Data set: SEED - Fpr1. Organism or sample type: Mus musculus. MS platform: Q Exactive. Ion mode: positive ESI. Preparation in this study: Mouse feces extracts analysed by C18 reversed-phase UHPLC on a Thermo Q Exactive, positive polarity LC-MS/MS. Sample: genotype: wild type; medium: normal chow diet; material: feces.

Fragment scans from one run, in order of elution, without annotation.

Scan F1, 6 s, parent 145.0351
BIG PEAKS (>30%): 84.960 / 122.019
MID-SIZE PEAKS (10-30%): 102.970 / 121.966
SMALL PEAKS (<10%): 56.965 / 62.929 / 97.008 / 120.981

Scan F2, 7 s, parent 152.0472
BIG PEAKS (>30%): 59.073 / 152.047
MID-SIZE PEAKS (10-30%): 58.066 / 111.968 / 128.019
SMALL PEAKS (<10%): 68.943 / 68.982 / 70.942 / 84.938 / 84.960 / 86.993 / 87.081 / 88.023 / 88.952 / 92.949 / 97.008 / 100.024 / 102.022 / 102.947 / 105.003 / 107.079 / 107.960 / 113.964 / 118.035 / 125.070 / 129.020 / 129.979 / 130.017 / 141.959 / 146.029

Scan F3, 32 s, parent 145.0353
BIG PEAKS (>30%): 84.960 / 122.019
MID-SIZE PEAKS (10-30%): 102.970 / 121.966
SMALL PEAKS (<10%): 56.965 / 62.929 / 71.049 / 72.081 / 84.044 / 85.065 / 97.008 / 100.112 / 112.112 / 120.981

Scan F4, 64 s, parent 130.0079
BIG PEAKS (>30%): 87.004 / 97.008 / 113.964
MID-SIZE PEAKS (10-30%): 84.081 / 88.953
SMALL PEAKS (<10%): 70.942 / 71.930 / 72.937 / 77.999 / 78.997 / 84.045 / 86.007 / 89.940 / 96.009 / 106.963 / 107.950 / 111.969 / 120.024 / 125.961

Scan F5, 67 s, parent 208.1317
BIG PEAKS (>30%): 84.960 / 143.997 / 162.055 / 184.969
MID-SIZE PEAKS (10-30%): 102.970 / 125.986 / 149.060 / 208.133
SMALL PEAKS (<10%): 84.081 / 91.054 / 105.069 / 119.085 / 120.081 / 120.981 / 147.080 / 148.039 / 149.107 / 157.993 / 162.008 / 167.977 / 174.985 / 177.055 / 185.988 / 190.050 / 203.940

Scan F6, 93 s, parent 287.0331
BIG PEAKS (>30%): 238.038 / 264.017 / 282.028
MID-SIZE PEAKS (10-30%): 112.076 / 220.028 / 256.049
SMALL PEAKS (<10%): 192.034 / 210.043 / 236.023 / 244.008 / 246.008 / 262.018 / 265.021 / 283.031

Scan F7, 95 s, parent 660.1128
BIG PEAKS (>30%): 264.018 / 282.028 / 453.061
SMALL PEAKS (<10%): 119.032 / 163.042 / 238.038 / 256.049 / 309.703 / 454.062

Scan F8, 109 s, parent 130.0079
BIG PEAKS (>30%): 87.004 / 97.008 / 113.964
MID-SIZE PEAKS (10-30%): 96.009
SMALL PEAKS (<10%): 70.942 / 71.930 / 72.937 / 77.999 / 78.997 / 84.045 / 84.081 / 86.006 / 88.953 / 89.940 / 106.963 / 107.950 / 111.968 / 120.024 / 125.961

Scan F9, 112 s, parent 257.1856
BIG PEAKS (>30%): 140.068 / 257.186
MID-SIZE PEAKS (10-30%): 234.952
SMALL PEAKS (<10%): 74.097 / 84.081 / 84.960 / 85.065 / 107.049

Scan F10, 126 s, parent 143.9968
BIG PEAKS (>30%): 79.018 / 84.960
MID-SIZE PEAKS (10-30%): 88.023 / 102.970 / 122.019
SMALL PEAKS (<10%): 56.965 / 70.013 / 97.008 / 120.024 / 120.981 / 121.966

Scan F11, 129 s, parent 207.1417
BIG PEAKS (>30%): 84.960 / 143.997
MID-SIZE PEAKS (10-30%): 102.970 / 125.986 / 162.055 / 184.969
SMALL PEAKS (<10%): 69.070 / 72.081 / 84.081 / 86.096 / 120.981 / 137.107 / 149.059 / 162.007 / 174.985

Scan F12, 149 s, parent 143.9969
BIG PEAKS (>30%): 79.018 / 84.960 / 88.023 / 122.019
MID-SIZE PEAKS (10-30%): 70.013 / 102.970 / 121.966
SMALL PEAKS (<10%): 56.965 / 97.008 / 120.024 / 120.981

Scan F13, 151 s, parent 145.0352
BIG PEAKS (>30%): 84.960 / 122.019
MID-SIZE PEAKS (10-30%): 102.970 / 121.966
SMALL PEAKS (<10%): 56.965 / 62.929 / 81.014 / 97.008 / 104.008 / 120.981

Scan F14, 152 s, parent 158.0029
BIG PEAKS (>30%): 97.008 / 106.992 / 125.003 / 128.951
MID-SIZE PEAKS (10-30%): 55.935 / 135.945 / 146.961 / 153.956
SMALL PEAKS (<10%): 56.965 / 72.937 / 73.029 / 78.997 / 87.044 / 88.968 / 90.948 / 107.950 / 111.968 / 114.972 / 125.961

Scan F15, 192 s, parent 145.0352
BIG PEAKS (>30%): 84.960 / 121.966 / 122.019
SMALL PEAKS (<10%): 62.929 / 81.014 / 90.020 / 97.008 / 102.970 / 103.956 / 104.009 / 120.981

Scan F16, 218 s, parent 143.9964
BIG PEAKS (>30%): 79.018 / 88.023
MID-SIZE PEAKS (10-30%): 70.013 / 84.960 / 122.019
SMALL PEAKS (<10%): 56.965 / 102.970 / 120.024 / 121.966

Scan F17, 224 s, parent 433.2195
BIG PEAKS (>30%): 433.217
MID-SIZE PEAKS (10-30%): 109.101 / 123.055
SMALL PEAKS (<10%): 69.070 / 70.066 / 81.070 / 84.081 / 95.086 / 107.085 / 125.898 / 131.085 / 135.117 / 147.116 / 180.807 / 397.311

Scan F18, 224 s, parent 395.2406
BIG PEAKS (>30%): 395.242
MID-SIZE PEAKS (10-30%): 84.081 / 86.096
SMALL PEAKS (<10%): 53.924 / 72.081 / 81.070 / 95.085 / 131.085 / 145.101 / 171.116 / 246.123

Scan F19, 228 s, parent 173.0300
BIG PEAKS (>30%): 122.019 / 150.014
MID-SIZE PEAKS (10-30%): 132.004 / 148.977
SMALL PEAKS (<10%): 72.081 / 87.044 / 99.003 / 107.950 / 125.961 / 130.039 / 130.966 / 149.941 / 151.018

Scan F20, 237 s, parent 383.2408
BIG PEAKS (>30%): 383.238
SMALL PEAKS (<10%): 59.050 / 69.070 / 84.081 / 93.070 / 95.085 / 107.086 / 115.075 / 123.081 / 231.014 / 269.972 / 294.955

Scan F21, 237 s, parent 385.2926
BIG PEAKS (>30%): 385.294
SMALL PEAKS (<10%): 67.054 / 69.071 / 79.054 / 81.070 / 83.085 / 84.081 / 95.086 / 119.085 / 133.101 / 140.863 / 145.101 / 147.117 / 152.128 / 213.005 / 232.929 / 250.141 / 286.204

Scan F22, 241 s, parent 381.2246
BIG PEAKS (>30%): 381.224
SMALL PEAKS (<10%): 72.081 / 84.081 / 91.927 / 93.069 / 190.182 / 276.195 / 330.275

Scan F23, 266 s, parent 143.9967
BIG PEAKS (>30%): 79.018 / 88.023
MID-SIZE PEAKS (10-30%): 70.013
SMALL PEAKS (<10%): 56.965 / 84.960 / 121.966 / 122.019

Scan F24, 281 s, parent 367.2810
BIG PEAKS (>30%): 367.282
MID-SIZE PEAKS (10-30%): 74.072
SMALL PEAKS (<10%): 81.070 / 90.977 / 95.085 / 110.126 / 131.960 / 220.963 / 295.226

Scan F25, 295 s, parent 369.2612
BIG PEAKS (>30%): 369.260
SMALL PEAKS (<10%): 67.054 / 74.071 / 81.070 / 91.927 / 93.070 / 109.101 / 119.086 / 123.081 / 134.944 / 141.144

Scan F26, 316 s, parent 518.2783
BIG PEAKS (>30%): 413.236 / 431.247 / 449.258 / 467.268 / 495.263
MID-SIZE PEAKS (10-30%): 395.226 / 432.250 / 477.254
SMALL PEAKS (<10%): 414.240 / 448.248 / 450.261 / 454.259 / 468.272 / 496.265 / 518.282

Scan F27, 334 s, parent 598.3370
BIG PEAKS (>30%): 162.055 / 190.050 / 208.060
MID-SIZE PEAKS (10-30%): 146.060 / 355.265
SMALL PEAKS (<10%): 159.118 / 163.057 / 192.067 / 209.064 / 356.267 / 564.031

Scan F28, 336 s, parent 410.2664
BIG PEAKS (>30%): 410.265
MID-SIZE PEAKS (10-30%): 70.065
SMALL PEAKS (<10%): 80.004 / 133.102 / 150.171 / 197.029

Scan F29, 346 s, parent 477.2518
BIG PEAKS (>30%): 306.278 / 449.256
MID-SIZE PEAKS (10-30%): 431.247
SMALL PEAKS (<10%): 78.010 / 81.070 / 95.085 / 98.059 / 105.060 / 113.059 / 123.118 / 133.085 / 140.068 / 145.101 / 149.096 / 157.102 / 159.117 / 173.806 / 289.159 / 413.236

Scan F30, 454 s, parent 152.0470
BIG PEAKS (>30%): 87.004 / 88.004 / 97.010
MID-SIZE PEAKS (10-30%): 89.002 / 98.007 / 100.014 / 111.020 / 113.964 / 115.964 / 133.975 / 138.980 / 152.047
SMALL PEAKS (<10%): 58.066 / 59.073 / 77.999 / 78.999 / 79.018 / 99.014 / 110.020 / 111.968 / 112.018 / 116.972 / 117.959 / 128.019 / 131.974 / 135.970

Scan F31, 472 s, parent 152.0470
BIG PEAKS (>30%): 88.004 / 97.010
MID-SIZE PEAKS (10-30%): 87.004 / 89.002 / 98.007 / 100.014 / 111.020 / 115.964 / 133.975 / 152.047
SMALL PEAKS (<10%): 59.073 / 78.999 / 109.019 / 112.018 / 113.964 / 116.972 / 117.960 / 131.974 / 135.970 / 138.980

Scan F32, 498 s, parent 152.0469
BIG PEAKS (>30%): 88.004 / 97.010
MID-SIZE PEAKS (10-30%): 87.004 / 89.002 / 98.007 / 100.014 / 111.020 / 115.964 / 133.975
SMALL PEAKS (<10%): 59.073 / 78.999 / 109.019 / 112.018 / 113.964 / 116.972 / 117.959 / 131.974 / 138.980 / 140.976 / 152.047

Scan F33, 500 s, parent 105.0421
BIG PEAKS (>30%): 64.016
MID-SIZE PEAKS (10-30%): 58.066
SMALL PEAKS (<10%): 60.045 / 60.081 / 61.040 / 64.928 / 89.967

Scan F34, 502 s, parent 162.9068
BIG PEAKS (>30%): 90.977 / 105.033
MID-SIZE PEAKS (10-30%): 94.054 / 116.071

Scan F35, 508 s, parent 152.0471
BIG PEAKS (>30%): 88.004 / 97.009
MID-SIZE PEAKS (10-30%): 87.004 / 89.002 / 98.007 / 100.014 / 111.020 / 115.964 / 133.975
SMALL PEAKS (<10%): 78.999 / 109.019 / 112.018 / 113.964 / 116.972 / 117.960 / 131.974 / 135.970 / 138.980 / 140.976 / 152.047

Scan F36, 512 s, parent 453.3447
BIG PEAKS (>30%): 453.345
MID-SIZE PEAKS (10-30%): 80.948 / 90.977 / 184.890
SMALL PEAKS (<10%): 89.060 / 125.144 / 149.072 / 183.074 / 242.846

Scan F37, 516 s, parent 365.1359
BIG PEAKS (>30%): 184.889 / 365.136
MID-SIZE PEAKS (10-30%): 57.070 / 90.977
SMALL PEAKS (<10%): 80.948 / 82.945 / 149.022 / 158.965 / 174.963

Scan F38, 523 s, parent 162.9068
BIG PEAKS (>30%): 90.976 / 105.033 / 162.907
MID-SIZE PEAKS (10-30%): 52.900 / 90.982 / 111.003 / 113.964 / 116.070 / 134.025

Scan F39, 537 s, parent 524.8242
BIG PEAKS (>30%): 184.889 / 252.876 / 320.864
SMALL PEAKS (<10%): 76.106 / 90.977 / 136.946 / 430.061

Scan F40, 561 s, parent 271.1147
BIG PEAKS (>30%): 184.889 / 271.115
MID-SIZE PEAKS (10-30%): 135.003
SMALL PEAKS (<10%): 90.977 / 115.012 / 162.998 / 182.096 / 189.114 / 225.111 / 230.140 / 231.122
